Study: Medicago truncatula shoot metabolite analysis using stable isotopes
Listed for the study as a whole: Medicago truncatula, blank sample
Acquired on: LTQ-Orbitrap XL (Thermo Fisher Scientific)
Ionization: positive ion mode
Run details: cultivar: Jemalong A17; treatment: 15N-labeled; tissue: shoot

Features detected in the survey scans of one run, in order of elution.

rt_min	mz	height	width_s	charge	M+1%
28.45	985.465	3.0e6	10	1	54
28.45	1002.491	1.3e6	10	1	53
28.49	959.522	1.5e6	10	1	52
28.57	971.486	9.0e5	9	1	53
28.61	836.377	1.6e6	12	1	37
28.61	819.350	8.1e5	12	1	36
28.68	500.271	9.4e5	10	1	22
28.81	665.276	1.8e6	10	1	36
28.81	664.279	1.0e6	10	-	-
28.81	232.078	7.7e5	16	-	-
28.81	201.040	7.7e5	5	1	14
28.83	470.261	4.8e6	10	1	23
28.83	425.203	2.0e6	8	1	20
28.83	444.176	1.9e6	12	2	40
28.86	442.229	4.8e7	12	1	20
28.86	447.184	1.5e7	12	1	20
28.86	866.425	6.4e6	8	1	41
28.86	849.398	5.0e6	8	1	39
28.86	351.129	4.4e6	8	1	15
28.86	249.061	3.9e6	8	1	10
28.86	369.140	3.2e6	8	1	15
28.86	656.274	2.0e6	10	2	56
28.86	231.050	1.7e6	10	1	8
28.86	673.256	1.6e6	8	1	30
28.86	247.045	1.5e6	10	1	10
28.86	317.124	1.3e6	8	1	15
28.86	177.149	1.3e6	8	1	10
28.86	333.119	1.2e6	10	1	17
28.86	868.372	1.2e6	8	2	79
28.86	127.039	8.6e5	10	1	9
28.86	335.134	8.4e5	10	1	15
29.12	469.229	2.0e6	8	1	21
29.12	486.255	1.2e6	8	1	22
29.19	866.424	7.7e5	8	1	41
29.45	374.181	8.7e5	12	1	18
29.45	357.155	8.1e5	12	1	17
29.53	442.229	9.8e5	12	1	20
29.77	171.149	8.4e5	10	1	13
30.21	555.189	1.2e6	9	1	32
30.21	674.324	8.6e5	9	1	28
30.25	1099.533	1.1e6	12	1	57
30.29	959.522	5.1e6	11	1	52
30.36	396.223	1.3e6	11	1	18
30.36	401.179	7.4e5	11	1	19
31.27	475.216	1.5e6	10	1	23
31.30	470.260	8.2e6	10	1	22
31.58	470.260	1.9e7	9	1	22
31.58	498.292	2.2e6	9	1	22
31.61	475.216	3.9e6	11	1	23
31.61	922.486	2.0e6	9	1	45
31.61	345.155	1.3e6	9	1	19
31.61	363.165	9.0e5	11	1	19
31.61	472.207	8.0e5	9	2	46
31.86	482.260	1.5e6	9	1	25
31.86	465.234	9.6e5	9	1	22
32.10	470.260	1.8e6	12	1	23
32.13	1029.527	8.4e5	12	1	53
32.25	482.260	7.8e5	9	1	23
32.42	484.276	2.6e7	11	1	22
32.42	489.231	7.3e6	11	1	23
32.42	950.518	4.4e6	7	1	47
32.42	512.307	2.0e6	11	1	24
32.42	955.473	1.5e6	7	1	46
32.42	719.344	1.1e6	7	2	72
32.42	497.114	7.6e5	7	1	19
32.42	249.061	7.4e5	11	1	9
32.98	795.454	1.9e6	11	1	45
33.01	588.323	5.4e6	11	1	28
33.01	593.279	2.5e6	9	1	26
33.01	571.297	2.3e6	11	1	27
33.01	305.125	8.0e5	11	2	26
33.28	484.276	2.9e6	9	1	23
33.28	489.231	8.5e5	9	1	23
33.43	1045.558	1.8e7	11	1	59
33.43	562.770	1.2e6	14	2	60
33.43	1067.541	9.5e5	14	1	61
33.46	317.282	1.0e6	9	1	19
33.65	104.837	1.2e6	11	-	-
33.69	943.526	2.4e7	13	1	54
33.69	965.509	1.5e6	13	1	56
33.69	511.754	1.1e6	15	2	62
33.73	104.837	1.3e6	9	-	-
33.80	484.276	1.6e6	11	1	23
34.19	1045.558	2.6e6	14	1	58
34.50	1131.559	1.7e6	12	1	64
34.94	658.329	9.4e5	12	1	29
34.97	1029.527	2.8e6	11	1	58
35.13	941.512	3.6e6	11	1	55
35.59	199.181	1.8e6	14	1	12
35.75	1070.060	2.7e6	12	1	29
35.91	118.840	1.5e6	14	-	-
35.91	118.952	9.0e5	9	-	-
35.99	1069.558	3.5e7	14	1	61
35.99	118.840	2.2e6	11	-	-
35.99	574.770	1.1e6	28	2	69
35.99	1091.540	1.1e6	25	1	62
36.68	249.206	1.7e6	18	1	14
36.68	271.188	1.3e6	18	1	15
36.68	294.264	1.1e6	18	1	16
36.79	387.181	7.2e6	11	1	23
36.79	404.207	5.6e6	11	1	25
36.79	409.163	2.4e6	13	1	22
36.79	790.381	1.0e6	9	1	46
36.79	795.336	9.1e5	9	1	49
36.81	432.239	9.5e6	14	1	26
37.31	1155.559	4.2e6	15	1	63
37.39	1115.565	7.9e5	13	1	61
37.85	923.501	1.6e6	13	1	55
38.06	477.275	1.7e6	10	1	24
39.65	315.087	7.6e5	9	1	18
40.53	519.322	1.2e6	14	1	27
40.53	518.325	1.1e6	14	-	-
40.59	479.291	2.4e6	10	1	25
40.95	736.492	9.7e5	148	1	47
41.04	497.312	9.6e5	11	1	28
41.13	358.368	1.6e6	9	1	23
41.37	479.291	9.9e5	11	1	24
41.43	519.322	7.9e5	16	1	31
41.49	374.363	9.5e5	13	1	23
42.00	213.149	9.4e5	5	1	22
42.06	213.149	1.6e6	9	1	13
42.32	583.415	1.4e6	12	1	40
43.96	455.291	1.6e6	15	1	24
44.47	521.338	1.1e6	19	1	27
44.47	520.341	8.2e5	19	-	-
44.92	759.574	2.4e6	587	-	-
45.49	758.571	5.0e6	587	-	-
45.49	782.571	4.6e6	529	-	-
46.05	338.342	7.1e6	65	1	24
46.32	783.574	2.3e6	537	-	-
48.13	738.508	1.8e6	103	1	49
48.37	226.159	9.5e5	11	1	17
49.36	534.286	8.7e5	11	1	35
49.36	506.255	8.3e5	11	1	33
49.65	825.477	9.0e5	13	1	51
50.09	833.710	8.2e5	43	-	-
50.09	832.706	7.9e5	45	-	-
50.09	834.713	7.6e5	45	1	80
51.21	680.482	1.2e6	87	1	47
51.35	708.513	1.2e6	96	1	46
51.35	663.455	7.8e5	88	1	44
51.51	280.264	6.9e6	14	1	19
52.01	829.508	2.0e6	17	1	50
52.01	824.553	1.3e6	20	1	47
53.60	829.509	7.7e5	23	1	50
53.91	827.493	7.6e5	18	1	49
54.25	813.513	1.3e6	20	1	53
55.05	811.498	2.3e6	28	1	50
55.05	806.543	9.0e5	26	1	50
55.17	282.279	1.1e7	15	1	19
55.37	628.196	9.4e5	15	1	44
